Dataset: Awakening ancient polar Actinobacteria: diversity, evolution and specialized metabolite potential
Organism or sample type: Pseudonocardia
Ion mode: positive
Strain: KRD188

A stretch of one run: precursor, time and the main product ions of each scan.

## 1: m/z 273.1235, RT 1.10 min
89.9204:86 95.9761:59 121.8754:64 125.9187:79 228.0152:999 246.0245:81 250.0150:66 257.0844:67 257.2146:82 257.2422:98

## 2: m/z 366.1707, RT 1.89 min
122.0815:784 181.0969:110 245.0957:999 250.0386:80 257.1909:75 257.3092:77 284.0657:246 316.8100:65 332.0401:66 342.9120:71

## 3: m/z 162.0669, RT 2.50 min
69.9169:58 75.9907:57 91.9436:57 107.0398:63 120.0294:57 126.8586:78 134.0815:106 135.9394:58 148.1178:56 162.0664:999

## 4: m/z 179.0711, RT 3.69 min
89.9151:24 136.0760:85 150.0918:23 155.0193:46 156.0545:485 158.9966:87 165.0598:999 173.0297:27 174.0647:32 177.0071:114

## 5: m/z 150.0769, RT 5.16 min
68.0779:35 87.0306:33 89.0596:41 110.0603:999 123.0848:32 125.9198:37 126.8590:33 128.0195:355 129.0202:46 146.0303:104

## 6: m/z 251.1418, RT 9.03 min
89.9182:88 104.0711:197 143.8850:73 147.0821:220 148.0781:739 186.0939:154 203.1073:223 204.1043:999 211.8761:69 216.1047:64

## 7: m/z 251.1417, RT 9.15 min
71.0168:103 89.9206:93 104.0712:155 138.0136:69 147.0817:130 148.0782:754 186.0938:163 202.1900:67 203.1079:211 204.1045:999

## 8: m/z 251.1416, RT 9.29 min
88.9731:76 89.9190:100 104.0712:106 118.8642:56 147.0819:152 148.0782:528 177.9796:58 203.1083:156 204.1045:999

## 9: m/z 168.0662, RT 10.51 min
84.9601:999 89.9171:22 102.9708:66 125.9269:16 125.9869:410 143.9975:379 145.0007:29 161.7985:19 162.0080:64 168.0661:185

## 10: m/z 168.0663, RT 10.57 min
53.0721:13 84.9602:999 84.9942:15 102.9708:65 125.9869:389 143.8925:15 143.9974:398 162.0082:73 168.0662:231

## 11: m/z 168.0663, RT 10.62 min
84.9602:999 89.9172:19 102.9708:40 111.1206:16 125.9224:15 125.9869:404 143.9975:396 148.1353:15 162.0081:60 168.0662:240

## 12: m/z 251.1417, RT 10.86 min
66.9012:72 77.0357:75 89.9165:112 102.9000:79 104.0711:164 147.0815:155 148.0781:629 186.0938:124 203.1077:173 204.1045:999

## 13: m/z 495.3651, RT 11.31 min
238.1809:964 256.1914:999 284.0670:251 320.2591:167 338.2701:681 356.2804:626 374.2910:167 389.7976:174 418.6897:122 472.6620:120

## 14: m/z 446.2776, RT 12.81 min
136.0624:999 202.2197:37 252.2502:37 257.1842:57 262.8372:35 275.2009:169 284.0667:108 293.2121:65 389.7804:61 418.7229:41

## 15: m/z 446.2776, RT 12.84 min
136.0624:999 252.2164:28 257.2348:31 275.2011:157 284.0664:97 293.2122:61 349.7067:28 389.8100:70 418.7152:31 424.1243:33

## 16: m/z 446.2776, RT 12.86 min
136.0624:999 137.0659:36 257.1385:34 257.1907:64 275.2014:181 284.0666:80 293.2130:109 330.1823:66 389.7943:36 410.2546:35

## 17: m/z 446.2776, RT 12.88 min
136.0624:999 252.2382:49 257.0698:40 257.2026:41 275.2014:164 284.0671:137 293.2127:144 388.0242:38 389.7761:57 389.8027:71

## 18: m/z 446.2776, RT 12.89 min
136.0624:999 137.0660:57 275.2012:192 284.0672:128 293.2123:117 304.2966:45 330.1833:53 389.7713:79 389.7927:51 393.9930:43

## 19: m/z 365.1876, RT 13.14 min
107.9671:18 170.1273:20 248.2538:18 257.1640:24 257.2101:25 268.1341:999 269.1375:170 284.0669:69 300.1730:21 341.7529:18

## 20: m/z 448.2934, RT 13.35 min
136.0624:999 249.2208:43 277.2168:189 284.0667:123 287.2126:40 295.2272:142 315.2064:41 389.8295:93 412.2723:45 418.7180:45

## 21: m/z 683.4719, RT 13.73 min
284.0666:99 335.2066:92 353.2305:999 354.2198:53 371.2288:523 372.2327:61 389.8156:64 418.6758:50 448.3994:53 647.4364:77

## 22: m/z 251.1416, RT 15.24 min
89.9198:108 104.0712:110 147.0821:137 148.0782:665 161.0329:78 171.8245:79 199.2168:86 203.1086:192 204.1046:999 234.9608:93

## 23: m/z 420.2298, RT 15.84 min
220.0497:79 227.1547:189 238.0609:72 257.1671:67 257.2570:67 284.0677:164 289.1555:999 290.1184:77 307.1450:167 389.7776:84

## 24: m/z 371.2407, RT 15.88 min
118.1586:23 153.1830:23 172.9908:21 252.2380:23 257.1692:26 257.2150:27 257.2552:26 284.0674:82 329.1944:999 330.1974:160

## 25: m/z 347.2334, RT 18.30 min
89.9202:67 144.1717:41 188.1441:191 234.1497:999 235.1529:118 247.8617:43 257.1641:52 257.2057:47 284.0667:136 339.1428:44

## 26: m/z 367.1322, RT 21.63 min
129.9862:28 147.9796:30 221.0871:32 247.0737:999 248.0770:116 252.2248:30 257.2327:29 268.7877:32 283.1966:29 284.0675:105

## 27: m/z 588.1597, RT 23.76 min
193.0575:72 210.0785:76 257.1111:88 284.0666:225 389.7834:157 448.4160:102 467.0847:999 468.0839:84 472.6738:85 586.1107:82

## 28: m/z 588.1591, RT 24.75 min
252.2005:62 257.2001:62 284.0667:157 329.4012:79 389.8077:97 418.6788:57 448.3540:69 467.0844:999 472.6713:58 584.1492:62

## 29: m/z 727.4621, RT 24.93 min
257.2390:118 284.0669:193 389.8401:101 389.8510:109 448.3525:154 463.2520:105 601.3242:112 641.3513:999 642.3546:269 645.6292:141

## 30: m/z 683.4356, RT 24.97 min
257.2768:83 284.0668:225 389.8045:148 419.2251:146 448.3700:87 557.2919:143 597.3254:999 598.3272:274 611.3389:87 645.6519:154

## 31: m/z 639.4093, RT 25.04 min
252.2094:92 257.2486:80 257.2625:81 284.0667:272 345.3985:80 389.8328:153 448.3698:102 513.2692:160 553.2995:999 554.3030:321

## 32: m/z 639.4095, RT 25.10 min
257.2560:93 284.0672:204 287.1470:127 375.2005:96 389.7820:202 418.7196:112 448.3749:95 513.2668:139 553.2990:999 554.3028:310

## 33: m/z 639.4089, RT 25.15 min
271.1528:112 284.0671:222 287.1472:131 375.2006:179 389.7959:108 448.4022:108 513.2673:273 537.7881:92 553.2994:999 554.3016:293

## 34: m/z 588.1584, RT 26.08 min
252.2691:61 257.0956:53 257.1374:55 257.1713:56 257.1849:62 284.0663:167 389.7868:87 448.4781:58 467.0847:999 484.4987:54

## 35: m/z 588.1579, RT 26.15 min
225.9557:51 257.2135:67 257.2863:61 284.0670:124 389.7802:67 389.8244:81 448.4504:82 467.0844:999 472.6513:68 537.7726:61

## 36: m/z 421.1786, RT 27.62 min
131.0496:331 133.0654:104 252.2568:95 257.2687:118 277.1595:999 278.1632:159 284.0670:228 299.1407:121 389.7788:131 418.7082:98

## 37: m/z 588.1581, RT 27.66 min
228.7388:59 252.2668:70 257.2031:59 284.0667:163 335.1904:62 389.8191:119 467.0846:999 468.0865:63 472.6665:70 537.7898:57

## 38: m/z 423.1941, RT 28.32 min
133.0654:596 257.2713:32 279.1750:999 280.1786:115 284.0677:73 301.1572:242 319.1676:43 389.7744:41 389.8180:39 418.6794:34

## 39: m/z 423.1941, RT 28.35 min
133.0654:500 134.0688:40 279.1751:999 280.1787:193 284.0668:62 301.1573:246 302.1604:32 319.1678:55 365.1942:82 389.7931:53

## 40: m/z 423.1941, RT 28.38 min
133.0654:550 134.0685:41 257.1306:31 279.1750:999 280.1782:140 284.0665:69 301.1572:196 319.1676:42 373.4516:29 389.8070:47

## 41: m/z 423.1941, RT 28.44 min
133.0654:625 134.0695:42 257.2408:63 279.1750:999 280.1781:208 284.0668:134 301.1569:245 365.1945:151 389.8009:73 418.6961:45

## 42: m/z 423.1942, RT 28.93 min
143.8861:16 173.0964:33 279.1750:375 280.1787:29 284.0667:44 301.1571:999 302.1604:78 319.1678:109 342.1836:27 389.7917:28

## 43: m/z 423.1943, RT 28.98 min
257.2101:31 257.2469:32 279.1751:349 280.1781:41 284.0665:100 284.1641:30 301.1570:999 302.1603:105 319.1677:97 389.8025:56

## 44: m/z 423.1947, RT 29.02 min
250.0115:48 252.2415:50 279.1753:300 284.0675:134 301.1572:999 302.1605:102 319.1679:90 389.7718:60 389.7967:68 418.7042:46

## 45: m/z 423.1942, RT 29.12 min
143.8840:30 257.1292:31 279.1753:246 280.1772:42 284.0668:83 301.1572:999 302.1607:196 319.1682:113 365.1942:132 389.7928:65

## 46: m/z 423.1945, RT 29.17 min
257.2587:56 279.1751:249 284.0668:165 301.1571:999 302.1610:223 319.1680:75 365.1940:188 389.7658:81 389.8061:119 418.7110:72

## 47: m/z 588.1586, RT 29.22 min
257.2580:56 257.2773:51 257.2886:59 257.3044:51 284.0668:146 389.8243:116 389.8500:92 448.4491:63 467.0847:999 472.6784:74

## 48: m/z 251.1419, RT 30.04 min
56.9722:67 65.8902:69 104.0710:169 129.9141:60 147.0823:126 148.0783:751 203.1087:259 204.1046:999 228.8685:85 236.9538:74

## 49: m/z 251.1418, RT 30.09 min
61.0036:62 104.0711:175 147.0822:163 147.1811:66 148.0781:646 159.9422:66 169.9230:60 186.0940:114 203.1086:205 204.1045:999

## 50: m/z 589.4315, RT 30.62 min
257.0688:70 257.1865:90 257.2273:97 257.7787:80 284.0677:196 389.8222:194 448.4252:80 467.0845:999 468.0872:138 586.0969:77

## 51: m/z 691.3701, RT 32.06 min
252.2577:91 257.1828:89 284.0667:204 389.8141:189 448.4570:91 472.6592:86 537.7819:93 571.4189:999 572.4243:297 645.7776:160

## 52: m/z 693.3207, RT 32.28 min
284.0675:209 309.1104:465 389.8076:178 407.1993:999 408.2023:276 448.4156:97 472.6810:99 571.2849:155 572.4238:111 645.7120:128

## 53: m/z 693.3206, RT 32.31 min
284.0668:197 309.1105:457 335.1902:85 389.8286:171 407.1994:999 408.2023:201 448.4128:116 537.7938:84 571.2812:112 645.7133:127

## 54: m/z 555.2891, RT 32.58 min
176.8231:33 257.2611:53 284.0671:112 335.1939:34 389.7587:48 389.7871:55 433.2513:999 434.2538:242 448.4155:37 472.6746:56

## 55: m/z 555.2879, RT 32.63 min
252.2494:48 257.2643:47 263.1811:40 284.0670:117 389.8010:64 432.2355:51 433.2510:999 434.2547:268 448.4457:61 472.6992:50

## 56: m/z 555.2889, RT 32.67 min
225.9466:39 238.7761:39 252.2312:46 252.2418:47 284.0673:129 321.7758:46 389.8028:93 433.2512:999 434.2537:274 448.4317:53

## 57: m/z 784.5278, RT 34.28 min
284.0652:136 301.3588:42 373.4504:44 389.7852:103 393.2970:999 394.3013:131 413.2661:163 418.6788:63 617.3315:47 645.6690:74

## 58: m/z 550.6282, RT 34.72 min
199.2421:94 257.2490:112 268.2345:101 284.0663:247 298.3467:999 299.3502:124 329.3593:100 389.8008:163 448.2946:92 472.6743:96

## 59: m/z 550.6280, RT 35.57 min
257.1946:72 257.2245:74 257.2382:79 284.0659:209 298.3474:999 299.3510:91 329.3689:97 389.7880:201 513.4434:82 537.8572:89

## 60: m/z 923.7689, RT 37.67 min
257.2447:58 284.0678:142 319.2254:276 389.7888:102 586.1740:52 639.4971:999 640.5005:503 641.5124:470 642.5176:167 645.7015:88

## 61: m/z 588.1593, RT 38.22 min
257.2263:61 257.2603:39 284.0667:109 295.2838:31 389.8029:85 418.7050:36 448.3766:52 467.0845:999 468.0878:42 472.6827:39

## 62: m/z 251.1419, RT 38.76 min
64.0701:70 71.0165:70 104.0709:196 112.8667:78 125.9156:79 147.0813:166 148.0778:695 186.0933:83 203.1071:255 204.1039:999

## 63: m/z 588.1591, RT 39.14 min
252.1982:44 257.2248:46 284.0658:125 294.7569:42 378.0614:41 389.7302:42 389.7516:47 389.7766:47 418.6621:46 467.0831:999

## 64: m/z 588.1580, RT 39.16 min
257.1977:50 257.2083:40 257.2646:51 284.0658:107 389.7744:60 389.7925:71 418.6815:59 448.3600:44 467.0830:999 468.0860:42

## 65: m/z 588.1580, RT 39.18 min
252.2001:31 257.2408:58 284.0656:96 389.7893:77 448.3555:40 448.7279:30 467.0832:999 468.0851:181 472.6556:38 556.2685:34

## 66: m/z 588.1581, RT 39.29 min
252.2169:43 257.2279:47 284.0662:109 373.4358:37 389.7639:75 418.6577:50 448.3844:56 467.0826:999 468.0856:53 537.7462:37

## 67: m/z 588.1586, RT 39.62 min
257.1344:44 257.2420:63 284.0665:114 329.3842:48 389.7899:82 389.8260:49 418.6595:43 448.3286:51 467.0832:999 515.7897:43

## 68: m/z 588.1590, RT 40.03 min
199.2418:54 252.1650:58 257.2307:47 257.2937:54 284.0663:149 389.7734:61 389.7950:82 448.2923:57 467.0831:999 542.0276:45

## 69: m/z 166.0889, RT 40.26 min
72.9085:13 84.9033:15 84.9598:999 102.9703:63 125.9863:457 130.0671:40 143.9967:391 148.0775:18 162.0074:56 166.0877:13

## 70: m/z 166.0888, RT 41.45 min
84.9598:999 89.9309:12 91.0890:12 102.9704:72 125.9238:13 125.9863:435 130.0672:31 143.8954:13 143.9968:438 162.0074:56

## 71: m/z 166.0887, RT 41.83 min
64.9348:11 84.9598:999 89.9311:17 90.0136:12 102.9704:55 113.1369:12 125.9863:392 130.0672:35 143.9968:381 162.0077:62

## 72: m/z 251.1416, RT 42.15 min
89.9311:144 104.0705:199 143.9008:71 147.0814:102 148.0775:685 186.0928:104 203.1082:233 204.1037:999 231.2634:72 246.7518:77

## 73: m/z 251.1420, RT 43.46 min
69.0370:73 89.9288:97 104.0707:171 147.0814:183 148.0776:630 165.9992:79 167.8008:81 186.0932:109 203.1079:274 204.1038:999

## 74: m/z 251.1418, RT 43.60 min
81.9966:65 89.9296:96 104.0707:184 125.9081:76 147.0814:202 148.0775:584 186.0926:85 203.1071:236 204.1037:999 224.8684:69

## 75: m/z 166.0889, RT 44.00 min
84.9598:999 89.9282:24 102.9704:61 120.0807:16 125.9863:441 130.0672:42 143.8966:16 143.9969:409 148.0777:22 162.0076:68

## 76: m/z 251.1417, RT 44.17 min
63.0497:76 104.0709:159 104.8679:66 111.0090:67 147.0808:89 148.0777:650 182.8437:66 203.1077:194 204.1038:999 204.9671:70

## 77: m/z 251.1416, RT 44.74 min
71.0166:78 89.9259:113 104.0705:184 147.0815:177 148.0775:699 186.0922:111 203.1075:275 204.1036:999 211.7655:68 228.0754:67

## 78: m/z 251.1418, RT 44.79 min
104.0708:170 130.1703:77 147.0813:191 148.0777:768 154.1186:80 155.8678:80 184.9876:80 186.0940:91 203.1076:290 204.1039:999

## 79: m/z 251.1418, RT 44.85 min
64.0755:74 89.9259:93 104.0709:145 147.0807:105 148.0775:724 176.1452:70 186.0930:81 203.1075:195 204.1037:999 251.1420:73

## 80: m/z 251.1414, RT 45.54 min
58.0541:73 89.9266:121 104.0705:114 147.0806:193 148.0775:652 186.0936:163 203.1077:204 204.1035:999 228.2827:77 234.8129:70
